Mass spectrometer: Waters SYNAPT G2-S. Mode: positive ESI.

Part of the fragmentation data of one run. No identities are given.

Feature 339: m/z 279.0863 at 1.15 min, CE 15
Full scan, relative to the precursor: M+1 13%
```
279.087=1.00
201.041=0.73
202.046=0.09
171.032=0.09
173.045=0.09
122.994=0.06
120.052=0.04
183.030=0.03
125.008=0.03
```

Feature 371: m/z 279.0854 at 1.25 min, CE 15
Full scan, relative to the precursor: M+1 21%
```
201.042=1.00
183.030=0.17
279.089=0.13
202.046=0.12
275.145=0.09
202.041=0.08
154.074=0.08
136.834=0.07
154.041=0.07
179.029=0.06
232.877=0.06
141.065=0.06
201.202=0.06
203.048=0.06
153.063=0.05
95.001=0.04
173.049=0.04
98.974=0.03
```

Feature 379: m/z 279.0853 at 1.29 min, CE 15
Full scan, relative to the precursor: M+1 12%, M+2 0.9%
```
201.040=1.00
279.085=0.89
173.050=0.16
152.059=0.12
182.023=0.10
201.188=0.09
240.181=0.09
146.019=0.08
133.018=0.07
154.068=0.07
202.046=0.07
128.058=0.06
188.962=0.06
184.032=0.04
```

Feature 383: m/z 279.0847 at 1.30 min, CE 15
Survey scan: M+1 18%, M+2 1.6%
```
279.086=1.00
201.042=0.81
183.032=0.14
121.019=0.13
58.887=0.10
263.968=0.09
97.099=0.09
207.997=0.08
148.136=0.08
188.915=0.08
202.040=0.07
170.019=0.07
259.221=0.06
136.015=0.06
184.032=0.06
199.133=0.05
149.082=0.05
253.918=0.05
100.134=0.04
154.073=0.04
168.817=0.04
171.030=0.04
173.047=0.04
```

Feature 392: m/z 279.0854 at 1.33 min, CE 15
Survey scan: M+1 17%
```
201.042=1.00
279.086=0.88
173.046=0.44
211.935=0.37
139.881=0.31
52.072=0.25
202.042=0.18
199.026=0.16
266.013=0.15
105.926=0.11
141.067=0.10
162.041=0.10
172.956=0.09
92.985=0.09
171.031=0.09
200.246=0.07
249.075=0.06
233.909=0.06
202.048=0.06
200.074=0.06
174.051=0.05
195.786=0.05
88.063=0.05
154.073=0.04
201.963=0.04
232.268=0.04
170.023=0.04
189.045=0.04
```

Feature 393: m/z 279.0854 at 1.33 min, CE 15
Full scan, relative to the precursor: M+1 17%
```
201.041=1.00
279.082=0.67
183.031=0.12
132.952=0.11
195.921=0.10
128.059=0.07
214.949=0.07
202.930=0.06
202.044=0.06
134.019=0.05
154.074=0.05
171.028=0.05
115.051=0.05
171.056=0.05
```

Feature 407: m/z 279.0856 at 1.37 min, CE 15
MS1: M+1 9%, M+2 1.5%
```
201.042=1.00
240.740=0.20
279.084=0.20
173.047=0.19
128.058=0.14
171.031=0.12
147.031=0.10
74.951=0.09
122.995=0.08
202.046=0.08
67.001=0.07
130.108=0.07
183.032=0.05
153.067=0.05
133.016=0.04
174.852=0.04
172.034=0.04
174.052=0.04
173.114=0.04
157.017=0.03
205.250=0.03
214.866=0.03
154.076=0.03
```

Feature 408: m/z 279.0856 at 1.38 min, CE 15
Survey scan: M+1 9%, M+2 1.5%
```
201.038=1.00
279.083=0.84
154.074=0.37
201.044=0.29
202.047=0.23
155.075=0.11
171.033=0.10
183.029=0.10
192.820=0.10
245.872=0.08
178.918=0.08
153.064=0.08
115.050=0.07
125.010=0.07
129.067=0.06
173.047=0.06
128.059=0.06
153.069=0.05
175.056=0.05
241.765=0.05
170.021=0.04
199.026=0.04
```

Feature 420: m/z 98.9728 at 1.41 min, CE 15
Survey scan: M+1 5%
```
77.821=1.00
```

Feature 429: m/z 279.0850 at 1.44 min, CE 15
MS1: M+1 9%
```
201.039=1.00
279.089=0.55
202.046=0.23
189.236=0.20
57.056=0.13
176.927=0.07
153.061=0.07
246.816=0.07
275.879=0.05
170.023=0.05
136.937=0.04
173.041=0.03
173.047=0.03
104.089=0.03
219.049=0.03
141.067=0.02
129.065=0.02
154.072=0.02
187.163=0.02
151.112=0.02
```

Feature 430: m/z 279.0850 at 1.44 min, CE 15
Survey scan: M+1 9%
```
201.040=1.00
279.083=0.40
202.044=0.18
171.032=0.16
173.047=0.10
133.017=0.08
146.095=0.05
153.065=0.05
257.973=0.04
172.037=0.04
184.033=0.04
174.050=0.04
268.171=0.04
164.014=0.03
98.973=0.03
248.781=0.02
```

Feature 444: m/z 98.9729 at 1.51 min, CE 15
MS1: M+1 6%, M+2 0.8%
```
66.315=1.00
57.320=0.50
```
